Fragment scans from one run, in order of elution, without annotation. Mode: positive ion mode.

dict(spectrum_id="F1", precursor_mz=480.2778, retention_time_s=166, peaks={70.0292: 16, 86.0638: 11, 110.0419: 8, 127.0593: 29, 129.0757: 8, 155.0579: 100, 156.0595: 10, 169.1118: 10, 183.1287: 55, 185.1440: 9, 211.1258: 8, 215.1211: 33, 240.1551: 16, 252.1187: 20, 272.1466: 18, 337.2133: 40, 338.2163: 10, 365.2095: 14})

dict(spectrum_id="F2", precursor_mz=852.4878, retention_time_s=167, peaks={215.1214: 6, 230.0973: 3, 244.1142: 3, 284.1118: 2, 308.1864: 6, 314.1600: 3, 397.2014: 2, 409.2396: 6, 440.2462: 3, 537.3022: 7, 541.2969: 2, 610.3558: 4, 620.3411: 6, 638.3521: 17, 639.3561: 6, 643.3317: 4, 834.4763: 3, 852.4878: 100})

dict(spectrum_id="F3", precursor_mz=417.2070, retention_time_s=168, peaks={70.0295: 14, 86.0639: 2, 110.0419: 1, 116.0423: 14, 120.0528: 21, 121.0563: 2, 127.0597: 100, 128.0625: 9, 129.0746: 1, 155.0579: 100, 156.0607: 9, 217.1161: 7, 218.1190: 1, 245.1126: 2, 263.1249: 5, 274.1414: 5, 302.1380: 6, 303.1404: 1})

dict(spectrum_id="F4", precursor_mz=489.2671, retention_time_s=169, peaks={70.0293: 33, 86.0637: 11, 116.0422: 28, 136.0499: 69, 183.1285: 64, 211.1261: 69, 212.1290: 10, 217.1157: 12, 233.1122: 100, 234.1154: 17, 244.1136: 12, 245.1132: 41, 261.1091: 48, 263.1248: 29, 279.1208: 37, 374.1996: 15, 376.1788: 16, 489.2675: 12})

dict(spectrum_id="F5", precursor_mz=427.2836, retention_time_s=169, peaks={70.0295: 25, 72.0454: 5, 86.0636: 14, 116.0423: 16, 126.0280: 4, 128.0803: 7, 169.1116: 61, 170.1147: 5, 183.1285: 46, 184.1320: 4, 185.1440: 12, 197.1091: 29, 211.1260: 58, 212.1292: 6, 215.1212: 100, 216.1246: 12, 310.2012: 10, 312.1808: 5})

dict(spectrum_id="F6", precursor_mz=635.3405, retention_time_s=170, peaks={70.0295: 7, 86.0635: 5, 183.1286: 8, 195.0934: 4, 211.1262: 9, 217.1017: 44, 218.1047: 5, 245.1133: 7, 277.0725: 4, 294.1695: 4, 296.1486: 9, 314.1602: 100, 315.1631: 19, 360.1833: 4, 391.2273: 5, 419.2231: 5, 427.2491: 5, 633.3611: 4})

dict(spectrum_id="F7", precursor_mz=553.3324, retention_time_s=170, peaks={70.0294: 9, 167.0592: 7, 183.1286: 15, 184.0877: 9, 195.0569: 8, 211.1260: 16, 212.0850: 43, 229.1381: 100, 230.1412: 14, 267.1204: 7, 308.1499: 7, 309.1350: 17, 325.1768: 21, 326.1646: 9, 343.1885: 12, 440.2453: 19, 441.2487: 6, 553.3326: 26})

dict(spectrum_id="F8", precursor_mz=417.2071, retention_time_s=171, peaks={70.0294: 19, 84.0474: 4, 86.0635: 5, 110.0411: 4, 116.0423: 14, 120.0527: 20, 121.0560: 2, 127.0597: 100, 128.0628: 8, 129.0743: 3, 155.0580: 89, 156.0609: 7, 173.1076: 3, 217.1161: 7, 245.1154: 3, 263.1255: 7, 274.1408: 4, 302.1377: 6})

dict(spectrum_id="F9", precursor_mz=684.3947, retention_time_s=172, peaks={86.0636: 7, 133.0346: 4, 185.1446: 5, 213.0691: 8, 215.1214: 17, 230.0970: 100, 231.1000: 12, 243.1186: 90, 244.1218: 12, 328.2130: 3, 329.1718: 8, 342.1928: 3, 356.2096: 48, 357.2126: 11, 427.2859: 7, 455.2820: 12, 456.2851: 3, 684.3943: 3})

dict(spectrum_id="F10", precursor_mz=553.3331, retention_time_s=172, peaks={70.0295: 13, 167.0588: 7, 183.1288: 17, 184.0872: 10, 195.0571: 9, 211.1261: 18, 212.0851: 45, 229.1383: 100, 230.1409: 15, 245.0982: 15, 267.1197: 6, 308.1493: 7, 309.1354: 17, 325.1768: 21, 326.1639: 9, 343.1889: 11, 440.2455: 18, 553.3325: 22})

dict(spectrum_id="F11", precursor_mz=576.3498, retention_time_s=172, peaks={70.0293: 6, 110.0420: 38, 116.0422: 16, 138.0407: 8, 178.1125: 21, 183.1286: 67, 184.1314: 9, 211.1260: 73, 212.1291: 11, 223.1382: 100, 224.1413: 15, 229.1382: 18, 251.1352: 80, 252.1380: 13, 326.1970: 35, 327.1997: 8, 461.2827: 12, 576.3483: 14})

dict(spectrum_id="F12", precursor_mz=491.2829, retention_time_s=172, peaks={70.0294: 13, 120.0529: 3, 136.0499: 42, 137.0533: 4, 183.1284: 3, 190.1027: 1, 199.0883: 4, 217.1159: 2, 227.0857: 4, 229.1026: 3, 229.1380: 100, 230.1411: 16, 231.1435: 1, 235.1278: 15, 236.1308: 3, 245.1113: 2, 263.1245: 2, 344.1720: 4})

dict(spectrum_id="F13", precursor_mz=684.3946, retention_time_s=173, peaks={70.0294: 4, 86.0636: 10, 133.0346: 4, 185.1445: 5, 213.0693: 9, 215.1215: 21, 230.0971: 97, 231.0999: 12, 243.1186: 100, 244.1214: 14, 328.2132: 3, 329.1720: 7, 342.1929: 3, 356.2095: 43, 357.2123: 10, 427.2863: 5, 455.2819: 9, 456.2846: 3})

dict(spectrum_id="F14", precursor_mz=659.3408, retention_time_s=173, peaks={70.0296: 6, 120.0531: 2, 169.0750: 3, 171.0909: 4, 217.1159: 23, 218.1196: 4, 245.0986: 100, 246.1020: 13, 268.1517: 9, 316.1555: 2, 387.2322: 4, 392.1745: 6, 415.2276: 3, 489.2312: 13, 490.2337: 5, 556.2740: 3, 657.3238: 15, 659.3358: 2})

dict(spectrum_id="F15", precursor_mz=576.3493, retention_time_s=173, peaks={110.0420: 39, 116.0425: 17, 147.0520: 28, 178.1129: 21, 183.1286: 67, 211.1261: 74, 212.1295: 12, 219.0954: 15, 223.1384: 98, 224.1413: 15, 229.1384: 13, 244.1137: 100, 245.1161: 14, 251.1357: 75, 252.1379: 15, 326.1968: 31, 461.2822: 13, 576.3497: 15})

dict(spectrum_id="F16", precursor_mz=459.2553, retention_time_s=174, peaks={70.0295: 22, 72.0453: 4, 98.0288: 8, 110.0421: 4, 126.0277: 10, 166.0636: 3, 167.0948: 3, 169.1115: 39, 170.1141: 4, 195.0931: 5, 197.1091: 23, 198.1119: 3, 215.1218: 7, 223.1379: 3, 263.1249: 100, 264.1280: 19, 360.1830: 71, 361.1866: 17})

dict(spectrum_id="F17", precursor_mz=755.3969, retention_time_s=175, peaks={86.0637: 6, 167.0594: 6, 184.0875: 11, 195.0573: 5, 212.0851: 70, 213.0878: 8, 229.1383: 100, 230.1413: 13, 244.1138: 19, 309.1383: 6, 316.1399: 8, 343.1885: 9, 413.1973: 6, 423.2190: 5, 440.2456: 77, 441.2487: 21, 527.2440: 8, 755.3973: 8})

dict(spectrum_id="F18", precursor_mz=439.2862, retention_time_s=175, peaks={70.0294: 17, 86.0635: 9, 98.0291: 8, 126.0280: 9, 167.0956: 2, 167.1322: 1, 183.1285: 22, 184.1316: 3, 195.0934: 4, 211.1259: 14, 212.1290: 2, 229.1380: 100, 230.1414: 15, 231.1432: 1, 326.1974: 69, 327.2002: 13, 328.2024: 2, 439.2866: 1})

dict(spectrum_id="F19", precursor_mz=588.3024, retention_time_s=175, peaks={70.0293: 15, 116.0418: 10, 122.0437: 12, 166.0640: 26, 169.1114: 76, 181.0763: 14, 183.1285: 46, 197.1091: 51, 209.0736: 18, 211.1259: 42, 229.1382: 9, 235.1390: 26, 263.1303: 100, 264.1342: 18, 326.1608: 36, 326.1966: 16, 473.2827: 15, 588.3022: 10})

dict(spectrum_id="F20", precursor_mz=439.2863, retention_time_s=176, peaks={70.0295: 17, 86.0635: 11, 98.0292: 8, 126.0278: 9, 129.0752: 2, 142.0976: 2, 167.0954: 2, 183.1285: 26, 184.1316: 3, 195.0931: 4, 199.1252: 2, 211.1258: 16, 212.1297: 2, 215.1219: 2, 229.1382: 100, 230.1412: 15, 326.1970: 68, 327.2003: 14})

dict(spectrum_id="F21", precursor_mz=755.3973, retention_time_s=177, peaks={183.1284: 14, 211.1264: 14, 212.0850: 73, 217.1153: 30, 226.1017: 16, 229.1384: 100, 230.0971: 27, 243.1185: 23, 244.1145: 54, 245.1052: 20, 301.1393: 29, 313.1647: 20, 314.1622: 19, 315.1461: 15, 326.1973: 19, 426.2541: 24, 440.2451: 77, 441.2472: 24})

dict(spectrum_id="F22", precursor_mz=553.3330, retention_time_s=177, peaks={70.0295: 5, 86.0637: 3, 98.0292: 1, 126.0280: 4, 141.0772: 2, 155.0944: 5, 167.0954: 2, 183.0924: 4, 195.0934: 4, 200.1205: 26, 201.1231: 3, 228.1175: 6, 229.1382: 85, 230.1414: 12, 325.1766: 3, 326.1973: 100, 327.2004: 22, 328.2030: 3})

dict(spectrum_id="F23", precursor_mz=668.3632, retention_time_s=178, peaks={70.0295: 6, 167.0594: 8, 184.0876: 12, 195.0571: 6, 201.1045: 9, 212.0851: 53, 213.0882: 6, 229.1027: 3, 229.1381: 100, 230.1414: 14, 264.1210: 3, 309.1364: 6, 326.1618: 6, 326.1960: 3, 343.1880: 7, 423.2187: 4, 440.2454: 36, 441.2480: 10})

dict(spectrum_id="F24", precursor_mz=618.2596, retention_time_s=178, peaks={70.0294: 7, 116.0424: 6, 167.0593: 14, 195.0570: 14, 217.1161: 100, 218.1191: 17, 245.1130: 24, 259.0606: 30, 260.0635: 4, 263.1255: 5, 328.1227: 7, 356.1188: 11, 360.1831: 12, 411.1975: 4, 475.1972: 13, 476.2009: 4, 503.1938: 5, 540.0042: 7})

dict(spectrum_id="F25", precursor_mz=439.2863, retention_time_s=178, peaks={70.0294: 24, 86.0636: 15, 98.0293: 9, 116.0420: 8, 126.0278: 10, 142.0973: 4, 183.1285: 75, 184.1317: 9, 195.0933: 4, 211.1260: 59, 212.1286: 8, 215.1212: 4, 229.1382: 100, 230.1411: 15, 324.2186: 5, 326.1971: 62, 327.1999: 14, 439.2857: 4})

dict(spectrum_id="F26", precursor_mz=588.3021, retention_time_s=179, peaks={70.0294: 11, 120.0530: 5, 183.0922: 4, 199.0887: 37, 200.0919: 4, 217.1160: 32, 218.1190: 5, 227.0859: 59, 228.0889: 8, 229.1016: 25, 230.1047: 3, 245.1116: 16, 247.1139: 11, 326.1611: 6, 344.1724: 100, 345.1754: 21, 491.2469: 9, 588.3017: 8})

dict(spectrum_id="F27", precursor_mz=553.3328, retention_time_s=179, peaks={70.0295: 5, 86.0634: 3, 98.0288: 1, 126.0280: 4, 141.0770: 2, 155.0944: 5, 167.0955: 2, 183.0921: 4, 195.0935: 4, 200.1204: 26, 201.1233: 3, 228.1175: 6, 229.1381: 85, 230.1414: 13, 325.1767: 3, 326.1972: 100, 327.2003: 23, 328.2029: 2})

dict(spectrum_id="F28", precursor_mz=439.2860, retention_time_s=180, peaks={70.0295: 19, 86.0636: 11, 98.0292: 4, 116.0422: 16, 126.0277: 4, 155.1307: 2, 183.1286: 100, 184.1316: 14, 211.1261: 84, 212.1292: 11, 229.1382: 48, 230.1414: 7, 255.1562: 1, 324.2175: 10, 325.2207: 2, 326.1971: 18, 327.2005: 4, 439.2859: 5})

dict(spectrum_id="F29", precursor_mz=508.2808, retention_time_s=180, peaks={70.0294: 10, 120.0527: 6, 136.0500: 32, 147.0885: 5, 155.0580: 9, 183.1287: 12, 217.1157: 17, 226.1381: 4, 229.1380: 100, 230.1411: 20, 233.1119: 7, 244.1501: 21, 245.1129: 7, 249.1447: 12, 252.1193: 6, 261.1089: 7, 337.2139: 17, 365.2100: 11})

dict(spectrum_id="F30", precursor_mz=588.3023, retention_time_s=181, peaks={70.0295: 12, 120.0530: 5, 183.0924: 5, 199.0888: 40, 200.0918: 4, 217.1161: 34, 218.1193: 6, 227.0860: 62, 228.0893: 8, 229.1018: 26, 230.1042: 3, 245.1117: 17, 247.1141: 11, 326.1612: 7, 344.1724: 100, 345.1755: 21, 491.2472: 9, 588.3018: 8})

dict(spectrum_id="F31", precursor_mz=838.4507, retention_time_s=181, peaks={155.0581: 9, 183.1287: 13, 217.1158: 8, 230.0971: 33, 245.1130: 14, 252.1196: 14, 337.2143: 62, 338.2167: 11, 365.2102: 69, 366.2137: 16, 577.2972: 9, 581.3438: 9, 594.3247: 100, 595.3270: 34, 609.3392: 27, 610.3423: 11, 741.3947: 7, 838.4500: 78})

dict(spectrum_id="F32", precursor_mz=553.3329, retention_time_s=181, peaks={70.0294: 5, 86.0636: 3, 126.0279: 4, 141.0772: 2, 155.0945: 3, 167.0958: 2, 183.0926: 3, 195.0934: 4, 200.1204: 19, 201.1055: 4, 228.1174: 5, 229.1381: 82, 230.1412: 11, 263.1248: 2, 325.1767: 2, 326.1972: 100, 327.2002: 20, 328.2032: 2})

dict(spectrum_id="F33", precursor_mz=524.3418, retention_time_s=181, peaks={70.0296: 16, 86.0635: 9, 116.0421: 22, 120.0532: 8, 136.0499: 12, 169.1115: 100, 170.1153: 10, 183.1286: 9, 185.1444: 21, 197.1091: 67, 198.1118: 10, 211.1258: 10, 213.1414: 22, 215.1217: 11, 217.1158: 10, 263.1245: 9, 310.2012: 15, 312.1805: 15})

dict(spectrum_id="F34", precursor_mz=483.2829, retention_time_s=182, peaks={70.0294: 13, 86.0635: 6, 126.0278: 4, 169.1117: 4, 183.1285: 20, 195.0935: 4, 211.1264: 19, 215.1212: 100, 216.1243: 13, 230.0973: 5, 294.1693: 4, 308.1859: 14, 312.1809: 5, 316.1755: 5, 391.2272: 8, 409.2378: 9, 426.2653: 4, 440.2454: 4})

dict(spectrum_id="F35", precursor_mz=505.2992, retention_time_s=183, peaks={70.0294: 18, 86.0637: 9, 110.0423: 8, 116.0419: 5, 120.0528: 5, 136.0499: 38, 137.0534: 4, 155.0580: 4, 166.0380: 5, 183.1285: 12, 201.1046: 7, 211.1255: 4, 212.0845: 7, 215.1208: 4, 217.1156: 5, 229.1382: 100, 230.1416: 15, 249.1440: 12})

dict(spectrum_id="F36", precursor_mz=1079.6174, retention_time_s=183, peaks={215.1211: 5, 228.1176: 6, 308.1859: 14, 325.1767: 5, 409.2388: 11, 537.3017: 9, 620.3411: 8, 636.3726: 7, 638.3524: 29, 639.3553: 9, 764.4342: 9, 834.4766: 5, 852.4875: 100, 853.4907: 42, 854.4935: 12, 865.4827: 31, 866.4841: 14, 1079.6168: 79})

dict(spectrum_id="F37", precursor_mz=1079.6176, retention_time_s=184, peaks={215.1217: 6, 228.1176: 6, 308.1858: 16, 409.2387: 10, 537.3018: 10, 620.3397: 8, 636.3723: 6, 638.3520: 30, 639.3546: 9, 764.4348: 9, 834.4762: 6, 852.4871: 100, 853.4905: 43, 854.4925: 12, 865.4830: 26, 866.4791: 15, 867.4808: 5, 1079.6161: 72})

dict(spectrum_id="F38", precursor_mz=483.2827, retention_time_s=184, peaks={70.0295: 13, 86.0634: 6, 126.0278: 4, 169.1117: 4, 183.1289: 20, 195.0932: 4, 211.1259: 20, 215.1214: 100, 216.1243: 13, 230.0969: 4, 294.1690: 5, 308.1855: 14, 312.1812: 5, 316.1750: 5, 391.2278: 8, 409.2378: 9, 421.2749: 4, 426.2649: 4})

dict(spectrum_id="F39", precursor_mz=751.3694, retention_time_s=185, peaks={136.0499: 16, 166.0639: 28, 169.1117: 26, 197.1093: 30, 209.0740: 13, 233.1122: 33, 261.1092: 54, 263.1250: 83, 264.1282: 14, 326.1611: 60, 343.1869: 14, 360.1835: 31, 374.1628: 12, 392.1748: 14, 461.2353: 21, 489.2309: 100, 490.2346: 31, 751.3687: 83})

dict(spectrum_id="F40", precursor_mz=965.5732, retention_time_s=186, peaks={183.1290: 8, 211.1261: 11, 215.1217: 6, 308.1860: 10, 326.1973: 5, 409.2397: 5, 421.2756: 5, 522.3266: 6, 537.3012: 5, 638.3523: 8, 650.3889: 11, 733.4273: 9, 751.4377: 34, 752.4407: 15, 755.4329: 5, 852.4877: 16, 853.4897: 7, 965.5718: 100})

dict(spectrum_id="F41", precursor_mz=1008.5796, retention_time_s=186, peaks={226.1022: 13, 230.0973: 15, 325.1771: 10, 326.1964: 10, 339.1938: 14, 438.2660: 12, 468.2413: 22, 567.3133: 36, 568.3163: 11, 581.3291: 17, 652.4042: 11, 680.3997: 69, 681.4016: 27, 751.4743: 10, 779.4697: 100, 780.4717: 43, 781.4742: 12, 1008.5791: 74})

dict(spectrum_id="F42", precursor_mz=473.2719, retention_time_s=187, peaks={70.0294: 20, 71.0326: 1, 86.0636: 1, 120.0530: 11, 183.1285: 6, 217.1159: 38, 218.1190: 6, 229.1381: 100, 230.1412: 15, 231.1436: 1, 245.1130: 10, 246.1155: 2, 263.1240: 1, 279.1568: 2, 376.2150: 6, 377.2190: 1, 473.2718: 2})

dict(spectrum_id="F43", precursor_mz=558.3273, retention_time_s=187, peaks={70.0295: 9, 98.0290: 2, 126.0278: 5, 167.0957: 3, 171.1273: 8, 183.1287: 3, 195.0937: 5, 199.1252: 5, 206.0990: 4, 229.1380: 6, 230.1413: 3, 263.1251: 100, 264.1284: 19, 326.1975: 3, 327.2006: 3, 360.1833: 96, 361.1865: 24, 362.1890: 3})

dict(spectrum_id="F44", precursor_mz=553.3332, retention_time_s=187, peaks={70.0293: 14, 86.0634: 5, 126.0280: 8, 155.0950: 4, 167.0958: 4, 171.1274: 6, 183.0919: 4, 183.1289: 7, 195.0933: 8, 200.1206: 15, 201.1049: 9, 211.1262: 4, 229.1383: 94, 230.1413: 11, 263.1252: 77, 326.1973: 100, 327.2007: 17, 360.1833: 67})

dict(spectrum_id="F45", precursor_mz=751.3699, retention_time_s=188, peaks={70.0296: 28, 166.0642: 30, 169.1115: 39, 197.1094: 45, 226.1016: 31, 227.0863: 32, 229.1380: 39, 233.1120: 39, 244.1139: 32, 261.1090: 60, 263.1248: 89, 326.1609: 64, 326.1952: 29, 344.1732: 65, 360.1832: 37, 489.2307: 100, 490.2334: 31, 751.3691: 85})

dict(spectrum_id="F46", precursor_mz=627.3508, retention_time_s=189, peaks={70.0294: 10, 155.0582: 42, 183.1286: 17, 217.1158: 33, 229.1381: 100, 230.1411: 14, 245.1132: 25, 252.1190: 10, 286.1637: 43, 337.2138: 22, 360.1839: 10, 365.2099: 15, 383.2214: 99, 384.2241: 26, 484.2884: 12, 512.2841: 10, 530.2950: 10, 627.3499: 30})

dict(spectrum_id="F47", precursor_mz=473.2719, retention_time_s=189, peaks={70.0294: 24, 86.0638: 5, 116.0424: 4, 120.0528: 19, 183.1287: 13, 199.0676: 9, 211.1254: 5, 215.1202: 3, 217.1160: 45, 218.1187: 7, 229.1379: 100, 230.1411: 16, 245.1129: 14, 246.1159: 3, 263.1249: 6, 279.1573: 5, 376.2150: 9, 473.2717: 4})

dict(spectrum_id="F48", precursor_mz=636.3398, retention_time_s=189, peaks={70.0294: 14, 116.0422: 16, 120.0529: 18, 147.0517: 13, 183.1287: 23, 196.0529: 13, 211.1259: 19, 233.1121: 100, 233.1492: 15, 234.1158: 18, 244.1136: 39, 245.1145: 11, 261.1093: 67, 261.1449: 14, 262.1122: 13, 279.1211: 19, 337.2144: 12, 376.1790: 28})

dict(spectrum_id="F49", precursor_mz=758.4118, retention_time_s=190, peaks={70.0295: 4, 199.0886: 9, 217.1161: 19, 227.0861: 29, 229.1015: 7, 245.1124: 13, 247.1138: 5, 268.1519: 10, 326.1612: 4, 344.1726: 100, 345.1756: 19, 387.2324: 4, 415.2281: 4, 471.2203: 4, 491.2468: 7, 588.3024: 30, 589.3048: 12, 758.4122: 7})

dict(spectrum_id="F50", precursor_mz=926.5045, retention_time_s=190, peaks={120.0527: 3, 217.1158: 3, 229.1380: 8, 245.1120: 5, 342.1723: 9, 344.1729: 7, 358.2047: 3, 427.2651: 4, 455.2608: 12, 456.2645: 3, 472.2884: 4, 486.2682: 6, 530.2946: 4, 555.3285: 5, 583.3235: 32, 584.3262: 12, 682.3941: 6, 926.5036: 100})

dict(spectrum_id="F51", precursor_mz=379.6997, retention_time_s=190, peaks={70.0295: 46, 72.0458: 34, 116.0418: 17, 118.0578: 23, 120.0530: 30, 143.0932: 30, 169.1109: 17, 171.0903: 22, 183.0919: 24, 199.0884: 31, 217.1158: 100, 218.1191: 18, 227.0862: 46, 229.1008: 20, 244.1139: 18, 245.1127: 52, 268.1513: 28, 344.1748: 17})

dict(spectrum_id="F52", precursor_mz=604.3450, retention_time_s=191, peaks={110.0420: 16, 116.0423: 14, 138.0405: 10, 164.0228: 14, 166.0388: 100, 183.1287: 57, 211.1262: 63, 229.1381: 13, 249.1196: 15, 251.1352: 24, 261.1205: 21, 277.1166: 16, 279.1321: 69, 280.1352: 11, 326.1971: 29, 346.1787: 9, 376.1902: 25, 489.2786: 18})

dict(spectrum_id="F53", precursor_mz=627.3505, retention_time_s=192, peaks={70.0294: 7, 127.0597: 7, 155.0580: 30, 183.1286: 11, 217.1162: 22, 229.1382: 96, 230.1414: 13, 245.1132: 19, 252.1192: 7, 270.1316: 6, 286.1637: 42, 287.1666: 7, 337.2140: 14, 365.2109: 9, 383.2217: 100, 384.2244: 25, 530.2955: 10, 627.3503: 36})

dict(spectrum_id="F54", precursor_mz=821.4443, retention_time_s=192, peaks={155.0578: 18, 169.1115: 57, 197.1089: 13, 215.1215: 100, 229.1378: 22, 244.1143: 15, 272.1469: 40, 338.1256: 39, 367.2261: 13, 385.2368: 31, 409.2021: 53, 410.2048: 13, 437.1981: 97, 438.2016: 22, 550.2859: 39, 551.2889: 12, 581.3646: 22, 607.3080: 26})

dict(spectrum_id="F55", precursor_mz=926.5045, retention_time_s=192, peaks={211.1263: 5, 215.1213: 6, 229.1383: 21, 244.1136: 12, 245.1113: 11, 314.1588: 6, 326.1972: 10, 342.1735: 12, 344.1724: 10, 427.2637: 7, 428.2085: 5, 455.2605: 14, 486.2702: 8, 555.3288: 7, 583.3231: 37, 584.3267: 12, 682.3937: 7, 926.5031: 100})

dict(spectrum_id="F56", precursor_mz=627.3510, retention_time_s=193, peaks={70.0295: 8, 127.0596: 7, 155.0582: 30, 183.1286: 9, 217.1162: 23, 229.1384: 100, 230.1415: 15, 245.1133: 17, 252.1199: 6, 270.1316: 5, 286.1640: 42, 287.1672: 8, 337.2142: 11, 365.2104: 7, 383.2215: 91, 384.2251: 22, 530.2958: 9, 627.3500: 29})

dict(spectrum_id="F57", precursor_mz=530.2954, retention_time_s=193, peaks={70.0294: 12, 86.0634: 2, 116.0426: 3, 120.0530: 9, 127.0597: 30, 128.0620: 3, 155.0579: 48, 156.0604: 5, 183.1287: 5, 213.1059: 2, 217.1161: 5, 229.1382: 100, 230.1414: 15, 245.1116: 3, 274.1411: 3, 284.1268: 8, 302.1384: 6, 376.2153: 3})

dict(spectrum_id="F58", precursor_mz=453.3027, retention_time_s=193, peaks={70.0296: 20, 86.0638: 12, 98.0655: 14, 154.1353: 96, 155.0942: 10, 155.1388: 14, 167.1312: 9, 195.1297: 82, 196.1331: 13, 211.1624: 100, 212.1653: 14, 215.1211: 96, 216.1238: 11, 223.1272: 24, 239.1592: 52, 240.1624: 9, 340.2134: 68, 341.2165: 16})

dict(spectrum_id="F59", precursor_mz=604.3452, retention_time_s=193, peaks={70.0294: 17, 110.0424: 19, 116.0421: 21, 136.0505: 13, 166.0388: 100, 183.1287: 71, 211.1261: 68, 227.0860: 14, 229.1381: 59, 244.1143: 14, 249.1203: 27, 251.1351: 20, 261.1205: 23, 277.1173: 22, 279.1320: 66, 326.1976: 28, 376.1914: 20, 489.2773: 18})

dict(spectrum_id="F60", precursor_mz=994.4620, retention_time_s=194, peaks={229.1381: 32, 233.1119: 38, 244.1136: 22, 261.1091: 75, 326.1972: 35, 359.1124: 32, 376.1789: 100, 377.1821: 25, 440.2451: 21, 489.2671: 22, 506.1860: 41, 591.2772: 19, 618.2899: 20, 619.2726: 64, 620.2766: 19, 781.4617: 19, 799.4379: 35, 994.4581: 22})

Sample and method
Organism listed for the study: Skin microbe isolates
Instrument: impact HD
Study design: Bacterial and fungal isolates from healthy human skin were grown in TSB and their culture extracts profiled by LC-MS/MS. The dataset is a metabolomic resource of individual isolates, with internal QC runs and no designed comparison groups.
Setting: human skin isolate
Material: culture extract of skin isolate
Medium: TSB
Extract: SPE HLB, 100% MeOH elution
Project: Human Skin Microbiome Isolates
MassIVE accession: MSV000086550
